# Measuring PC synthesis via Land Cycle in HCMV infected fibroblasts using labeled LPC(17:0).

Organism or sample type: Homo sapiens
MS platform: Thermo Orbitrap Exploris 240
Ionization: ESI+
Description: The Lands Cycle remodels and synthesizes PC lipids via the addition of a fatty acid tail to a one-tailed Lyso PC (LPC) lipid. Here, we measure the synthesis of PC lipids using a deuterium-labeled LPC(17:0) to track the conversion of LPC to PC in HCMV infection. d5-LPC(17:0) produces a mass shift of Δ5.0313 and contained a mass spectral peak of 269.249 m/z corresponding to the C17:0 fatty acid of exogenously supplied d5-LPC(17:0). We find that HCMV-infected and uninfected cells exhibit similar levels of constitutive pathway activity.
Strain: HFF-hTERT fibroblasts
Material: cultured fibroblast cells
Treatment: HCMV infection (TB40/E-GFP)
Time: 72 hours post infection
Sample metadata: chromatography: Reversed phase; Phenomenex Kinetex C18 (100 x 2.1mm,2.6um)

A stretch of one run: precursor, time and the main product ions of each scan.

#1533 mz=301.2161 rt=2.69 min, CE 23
mz | 99.8740 | 124.0971 | 191.1800 | 271.1494 | 301.2160
relative abundance | 10 | 9 | 9 | 8 | 100

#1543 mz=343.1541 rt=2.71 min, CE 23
mz | 240.2326 | 263.8379 | 343.1542
relative abundance | 100 | 30 | 93

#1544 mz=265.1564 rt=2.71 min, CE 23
mz | 55.0819 | 86.8912 | 98.8556 | 107.9359
relative abundance | 96 | 95 | 91 | 100

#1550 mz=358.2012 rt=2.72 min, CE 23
mz | 50.0489 | 89.0456 | 191.1068 | 265.1499 | 343.1531 | 358.2056
relative abundance | 69 | 72 | 82 | 64 | 100 | 95

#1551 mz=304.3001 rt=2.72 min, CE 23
mz | 58.9347 | 60.0406 | 92.9943 | 93.0287 | 200.0781 | 251.8698 | 257.1504 | 269.1866 | 291.0031 | 304.2997
relative abundance | 4 | 4 | 4 | 4 | 5 | 4 | 4 | 4 | 7 | 100

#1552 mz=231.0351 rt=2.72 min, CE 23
mz | 87.0120 | 150.0023 | 188.0536 | 201.0240 | 217.0199 | 231.0354
relative abundance | 20 | 23 | 21 | 22 | 100 | 100

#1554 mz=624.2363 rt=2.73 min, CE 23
mz | 81.0030 | 202.0658 | 221.0838 | 239.0944 | 295.1032 | 369.1214 | 373.9645 | 605.8640
relative abundance | 23 | 36 | 34 | 93 | 100 | 54 | 22 | 23

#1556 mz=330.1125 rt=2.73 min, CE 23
mz | 56.9325 | 62.9817 | 90.1105 | 100.9390 | 108.8640 | 214.9786 | 231.0601
relative abundance | 12 | 100 | 10 | 12 | 13 | 11 | 18

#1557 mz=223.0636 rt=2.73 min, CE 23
mz | 57.0700 | 145.0650 | 202.0657 | 223.0638
relative abundance | 8 | 13 | 14 | 100

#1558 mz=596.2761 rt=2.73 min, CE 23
mz | 63.0350 | 100.8849 | 226.2240 | 305.2859 | 568.9115 | 579.1398 | 596.2750
relative abundance | 7 | 7 | 8 | 8 | 10 | 9 | 100

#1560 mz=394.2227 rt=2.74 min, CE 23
mz | 68.8829 | 103.0873 | 242.8717 | 250.2047 | 332.7328
relative abundance | 76 | 87 | 83 | 100 | 84

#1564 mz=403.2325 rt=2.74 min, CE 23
mz | 80.9477 | 83.9858 | 157.8081 | 178.0554 | 349.8333 | 375.8166
relative abundance | 100 | 81 | 80 | 73 | 66 | 83

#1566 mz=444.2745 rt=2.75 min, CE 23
mz | 78.9376 | 90.0738 | 202.0657 | 359.0276 | 382.7541
relative abundance | 52 | 57 | 100 | 61 | 56

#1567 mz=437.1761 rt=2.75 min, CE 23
mz | 55.0738 | 65.0837 | 65.9173 | 70.9513 | 135.0440 | 176.8443 | 402.3366 | 437.1763
relative abundance | 4 | 4 | 3 | 3 | 4 | 3 | 7 | 100

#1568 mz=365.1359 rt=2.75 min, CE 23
mz | 93.0622 | 109.1008 | 224.1410 | 332.9580 | 365.1358
relative abundance | 4 | 3 | 3 | 4 | 100

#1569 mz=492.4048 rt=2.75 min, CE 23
mz | 57.2747 | 70.2284 | 84.6942 | 93.1753 | 111.3729 | 232.6213 | 264.1242 | 278.3307
relative abundance | 94 | 91 | 97 | 89 | 90 | 100 | 90 | 87

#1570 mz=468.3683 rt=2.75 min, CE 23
mz | 52.0048 | 130.8772 | 176.0302 | 184.0730 | 225.1107 | 245.2252 | 263.2368 | 280.2642 | 298.2747 | 396.0869 | 468.3686
relative abundance | 31 | 32 | 37 | 50 | 37 | 33 | 69 | 81 | 50 | 42 | 100

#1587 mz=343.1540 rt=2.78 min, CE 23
mz | 79.9068 | 109.9276 | 202.0658 | 222.0405 | 238.0463 | 241.2364
relative abundance | 51 | 68 | 100 | 58 | 55 | 76

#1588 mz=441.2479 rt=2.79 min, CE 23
mz | 59.9079 | 76.9997 | 77.0685 | 80.9477 | 91.9608 | 154.8289 | 164.0675 | 280.9410 | 282.8387 | 300.2776
relative abundance | 47 | 41 | 44 | 100 | 49 | 45 | 45 | 43 | 57 | 47

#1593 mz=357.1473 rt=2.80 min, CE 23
mz | 202.0657 | 273.2540 | 287.0069 | 288.7982 | 357.1466
relative abundance | 15 | 8 | 11 | 8 | 100

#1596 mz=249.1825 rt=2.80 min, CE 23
mz | 249.1823
relative abundance | 100

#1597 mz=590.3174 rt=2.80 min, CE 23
mz | 112.8443 | 115.0046 | 122.8920 | 202.2494 | 249.8064
relative abundance | 100 | 79 | 85 | 77 | 88

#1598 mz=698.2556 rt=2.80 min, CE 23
mz | 80.9478 | 124.9330 | 221.0851 | 239.0950 | 295.1029 | 346.2094 | 369.1219 | 564.3913 | 568.8934 | 577.8018 | 579.2547
relative abundance | 52 | 32 | 66 | 98 | 100 | 35 | 91 | 36 | 34 | 34 | 31

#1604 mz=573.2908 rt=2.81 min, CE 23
mz | 60.9947 | 80.9477 | 172.7909 | 267.1100 | 293.1450 | 317.8177 | 492.2299
relative abundance | 80 | 100 | 78 | 77 | 87 | 87 | 92

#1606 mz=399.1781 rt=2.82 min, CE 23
mz | 58.9529 | 80.9477 | 84.9095 | 106.1310 | 202.0656 | 399.1771
relative abundance | 5 | 6 | 6 | 5 | 9 | 100

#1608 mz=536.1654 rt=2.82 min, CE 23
mz | 74.0811 | 80.9478 | 117.9147 | 167.0553 | 206.1548 | 239.0946 | 281.0510 | 299.0612 | 401.6588 | 415.0368 | 431.3109 | 503.1078 | 519.1385
relative abundance | 8 | 9 | 9 | 16 | 8 | 9 | 27 | 100 | 8 | 36 | 8 | 34 | 10

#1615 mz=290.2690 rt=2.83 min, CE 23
mz | 182.9840 | 183.8826 | 240.9451 | 258.3051 | 264.8340 | 276.9863 | 290.2690
relative abundance | 2 | 2 | 2 | 2 | 2 | 2 | 100

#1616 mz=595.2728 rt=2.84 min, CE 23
mz | 74.9217 | 366.6934 | 521.1983 | 551.2812 | 578.1353 | 595.2720
relative abundance | 3 | 3 | 8 | 3 | 5 | 100

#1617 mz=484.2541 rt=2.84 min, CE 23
mz | 66.0070 | 98.9625 | 211.1812 | 287.6815 | 476.4849
relative abundance | 100 | 89 | 84 | 89 | 99

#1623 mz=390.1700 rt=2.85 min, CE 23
mz | 80.9479 | 105.0697 | 117.0701 | 210.8079 | 268.0967 | 293.8324 | 304.9388 | 309.9068 | 312.1237 | 372.1631
relative abundance | 30 | 37 | 40 | 29 | 100 | 31 | 36 | 28 | 33 | 36

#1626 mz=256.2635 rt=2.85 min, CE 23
mz | 256.2634
relative abundance | 100

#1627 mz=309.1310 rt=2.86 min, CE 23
mz | 168.9445 | 179.8700 | 231.1171 | 292.2272 | 309.1304
relative abundance | 3 | 2 | 4 | 8 | 100

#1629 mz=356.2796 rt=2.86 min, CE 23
mz | 83.0684 | 91.0574 | 106.8747 | 160.1049 | 286.0107 | 356.2790
relative abundance | 7 | 11 | 8 | 7 | 20 | 100

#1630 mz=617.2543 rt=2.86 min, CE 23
mz | 93.1262 | 153.8943 | 332.3347 | 573.2657 | 617.2510
relative abundance | 21 | 22 | 21 | 96 | 100

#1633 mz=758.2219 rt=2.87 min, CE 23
mz | 80.9479 | 149.0451 | 167.0555 | 167.8400 | 181.1741 | 221.0845 | 225.0432 | 239.0956 | 281.0505 | 299.0614 | 341.0202 | 355.0701 | 359.0282 | 381.2579 | 415.0368 | 429.0886 | 503.1071 | 758.2218
relative abundance | 13 | 10 | 8 | 6 | 5 | 19 | 6 | 14 | 32 | 100 | 9 | 56 | 35 | 5 | 41 | 58 | 50 | 10

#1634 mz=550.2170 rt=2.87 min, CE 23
mz | 66.9128 | 96.0438 | 158.9270 | 186.0903 | 383.9296 | 446.0534 | 469.7985
relative abundance | 84 | 77 | 80 | 100 | 84 | 88 | 83

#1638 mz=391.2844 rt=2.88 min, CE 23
mz | 54.6927 | 55.4968 | 70.4638 | 70.6797 | 72.1685 | 77.9399 | 104.8359 | 120.9026 | 138.5629 | 144.4747 | 175.2645
relative abundance | 84 | 87 | 100 | 78 | 81 | 97 | 87 | 76 | 97 | 89 | 85

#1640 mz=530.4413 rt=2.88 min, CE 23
mz | 76.9059 | 78.0842 | 124.0101 | 196.8849 | 369.3003 | 488.0856 | 494.7991
relative abundance | 68 | 71 | 62 | 59 | 100 | 65 | 68

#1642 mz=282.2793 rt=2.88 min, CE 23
mz | 190.7906 | 282.2792
relative abundance | 8 | 100

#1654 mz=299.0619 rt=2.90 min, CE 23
mz | 99.0917 | 117.0941 | 161.1868 | 299.0614
relative abundance | 61 | 44 | 38 | 100

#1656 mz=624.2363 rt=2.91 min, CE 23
mz | 197.8353 | 202.0658 | 202.0890 | 206.0220 | 221.0849 | 237.0856 | 239.0951 | 295.1032 | 313.1133 | 315.8106 | 369.1222
relative abundance | 24 | 43 | 50 | 28 | 39 | 25 | 100 | 97 | 31 | 28 | 55

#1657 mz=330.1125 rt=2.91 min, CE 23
mz | 61.0900 | 64.8938 | 76.9183 | 80.9478 | 89.8790 | 112.8914 | 330.1127
relative abundance | 5 | 5 | 5 | 6 | 5 | 5 | 100

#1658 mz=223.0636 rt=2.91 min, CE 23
mz | 117.9943 | 125.8466 | 213.9029 | 223.0638
relative abundance | 7 | 7 | 7 | 100

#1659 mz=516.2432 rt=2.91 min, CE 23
mz | 62.0092 | 68.0281 | 74.9613 | 76.8806 | 215.1868 | 516.2435
relative abundance | 8 | 6 | 6 | 6 | 6 | 100

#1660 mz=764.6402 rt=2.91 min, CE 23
mz | 80.9477 | 102.1278 | 308.6916 | 601.9501 | 746.9468 | 764.6394
relative abundance | 10 | 8 | 5 | 6 | 6 | 100

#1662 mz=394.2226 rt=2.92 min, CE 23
mz | 52.3867 | 60.4837 | 89.7932 | 91.3496 | 98.9033 | 104.2219 | 135.3641 | 144.2444 | 157.7677 | 254.8041
relative abundance | 90 | 87 | 100 | 79 | 90 | 87 | 86 | 90 | 81 | 83

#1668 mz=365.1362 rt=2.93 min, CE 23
mz | 219.7458 | 227.1546 | 261.0743 | 365.1356
relative abundance | 5 | 3 | 4 | 100

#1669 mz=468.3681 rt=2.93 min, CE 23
mz | 53.0716 | 54.9045 | 80.9479 | 139.8675 | 177.9421 | 184.0733 | 197.8946 | 202.1829 | 245.2266 | 263.2367 | 274.1754 | 280.2017 | 280.2632 | 369.7791 | 451.3638 | 457.4197 | 468.3677
relative abundance | 14 | 15 | 25 | 13 | 17 | 100 | 14 | 14 | 28 | 38 | 16 | 14 | 47 | 14 | 17 | 14 | 51

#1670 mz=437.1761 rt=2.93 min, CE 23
mz | 66.8878 | 80.9477 | 133.9284 | 170.9204 | 282.9027 | 385.3108 | 402.3372 | 420.3499 | 437.1768
relative abundance | 6 | 7 | 7 | 6 | 6 | 8 | 11 | 7 | 100

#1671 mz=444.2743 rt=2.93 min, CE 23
mz | 62.0327 | 63.0124 | 63.0845 | 87.0657 | 118.8930 | 159.1624 | 173.9738 | 221.0681 | 359.0269 | 427.7799 | 432.3451
relative abundance | 82 | 73 | 88 | 81 | 79 | 78 | 85 | 78 | 100 | 95 | 81

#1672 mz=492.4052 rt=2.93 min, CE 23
mz | 62.0556 | 184.0735 | 185.8618 | 186.8225 | 305.3719 | 377.9380 | 486.3969
relative abundance | 70 | 100 | 63 | 70 | 64 | 71 | 65

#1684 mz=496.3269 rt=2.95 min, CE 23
mz | 70.8835 | 156.9651 | 162.1306 | 357.0894 | 369.9569 | 407.2849 | 421.9329 | 477.9621
relative abundance | 65 | 68 | 70 | 65 | 67 | 100 | 91 | 66

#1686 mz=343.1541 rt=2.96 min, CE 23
mz | 189.8886 | 240.2316 | 254.1463 | 343.1541
relative abundance | 21 | 28 | 20 | 100

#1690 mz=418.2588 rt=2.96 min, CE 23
mz | 66.0914 | 74.9028 | 114.0487 | 124.9070 | 175.9056 | 190.8647 | 233.2672 | 257.1204 | 306.1544 | 326.1072 | 345.9263 | 367.7170 | 403.2125
relative abundance | 46 | 48 | 44 | 57 | 54 | 50 | 60 | 53 | 54 | 62 | 45 | 60 | 100

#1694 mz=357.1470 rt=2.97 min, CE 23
mz | 194.0906 | 357.1471
relative abundance | 6 | 100

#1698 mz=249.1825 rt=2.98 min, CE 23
mz | 157.9316 | 161.0958 | 249.1825
relative abundance | 1 | 1 | 100

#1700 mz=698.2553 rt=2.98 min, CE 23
mz | 80.9478 | 148.9347 | 174.9135 | 221.0844 | 239.0954 | 295.1034 | 369.1216 | 640.2397 | 644.9615
relative abundance | 45 | 26 | 27 | 80 | 47 | 87 | 100 | 28 | 27

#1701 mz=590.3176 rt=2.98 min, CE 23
mz | 63.3300 | 68.2182 | 68.2209 | 72.2235 | 77.4573 | 117.3615 | 129.3041 | 140.1002 | 337.6164 | 385.5809
relative abundance | 87 | 83 | 100 | 87 | 82 | 65 | 72 | 77 | 82 | 90

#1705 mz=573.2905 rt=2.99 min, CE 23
mz | 125.5120 | 126.5037 | 142.8876 | 157.4006 | 164.3040 | 199.4290 | 208.4390 | 217.1812
relative abundance | 100 | 79 | 75 | 73 | 79 | 78 | 77 | 76

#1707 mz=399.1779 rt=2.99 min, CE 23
mz | 77.8725 | 137.8916 | 163.1525 | 258.9134 | 272.0899 | 321.2012 | 337.0285 | 399.1776
relative abundance | 4 | 4 | 4 | 4 | 3 | 4 | 4 | 100

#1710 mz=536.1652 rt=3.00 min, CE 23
mz | 63.0900 | 149.0445 | 177.9237 | 221.0052 | 243.0823 | 281.0504 | 299.0615 | 407.7718 | 415.0364 | 431.8985 | 503.1069
relative abundance | 10 | 10 | 11 | 9 | 9 | 19 | 100 | 9 | 26 | 10 | 33

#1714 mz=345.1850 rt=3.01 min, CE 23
mz | 51.0606 | 68.9578 | 85.0287 | 104.0231 | 167.0839
relative abundance | 100 | 95 | 87 | 95 | 99

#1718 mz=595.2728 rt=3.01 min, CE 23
mz | 153.0028 | 164.9684 | 199.0600 | 202.0658 | 204.7866 | 247.0414 | 432.2156 | 450.3380 | 521.1978 | 578.1357 | 595.2725
relative abundance | 5 | 5 | 5 | 8 | 7 | 6 | 5 | 5 | 7 | 6 | 100

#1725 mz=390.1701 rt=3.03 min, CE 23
mz | 54.9348 | 72.1039 | 113.0566 | 131.0854 | 134.1497 | 148.9680 | 175.8638 | 262.7278 | 268.0969
relative abundance | 31 | 35 | 32 | 42 | 31 | 28 | 33 | 31 | 100

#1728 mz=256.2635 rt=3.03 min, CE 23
mz | 256.2634
relative abundance | 100

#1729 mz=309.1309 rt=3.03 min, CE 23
mz | 102.0474 | 107.8800 | 292.2271 | 309.1305
relative abundance | 5 | 7 | 16 | 100

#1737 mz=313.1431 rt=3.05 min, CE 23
mz | 140.0572 | 185.1768 | 299.0614
relative abundance | 35 | 41 | 100

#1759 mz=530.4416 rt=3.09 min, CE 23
mz | 85.0820 | 102.9397 | 136.8263 | 148.0747 | 245.2770 | 251.3171 | 369.2995
relative abundance | 45 | 53 | 45 | 48 | 51 | 46 | 100

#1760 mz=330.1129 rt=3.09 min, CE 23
mz | 56.9101 | 98.0372 | 213.1876 | 226.0462 | 330.1131
relative abundance | 7 | 7 | 9 | 6 | 100

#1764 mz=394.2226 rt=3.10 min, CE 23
mz | 153.0611 | 209.1178 | 231.9728
relative abundance | 47 | 100 | 60

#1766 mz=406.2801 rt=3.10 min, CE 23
mz | 60.9387 | 77.0008 | 108.8947 | 123.8776 | 145.0419 | 223.1507 | 259.1838 | 268.8298 | 295.0898 | 326.1271 | 399.2994
relative abundance | 85 | 85 | 88 | 85 | 96 | 82 | 97 | 100 | 97 | 85 | 86

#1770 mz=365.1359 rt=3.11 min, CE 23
mz | 61.9193 | 62.9746 | 63.9916 | 64.0808 | 235.7875 | 309.0896 | 332.9566 | 361.6950 | 365.1346
relative abundance | 7 | 8 | 7 | 7 | 7 | 7 | 8 | 7 | 100

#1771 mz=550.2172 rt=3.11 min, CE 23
mz | 144.1242 | 183.1430 | 229.8357 | 263.7553 | 299.2101 | 328.0767 | 531.3514 | 537.1913
relative abundance | 89 | 88 | 85 | 84 | 79 | 82 | 100 | 85

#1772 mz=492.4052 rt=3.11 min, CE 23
mz | 69.0173 | 75.8821 | 87.0007 | 105.0482 | 136.0535 | 205.0569 | 216.7768 | 290.1438
relative abundance | 91 | 86 | 88 | 92 | 100 | 88 | 96 | 95
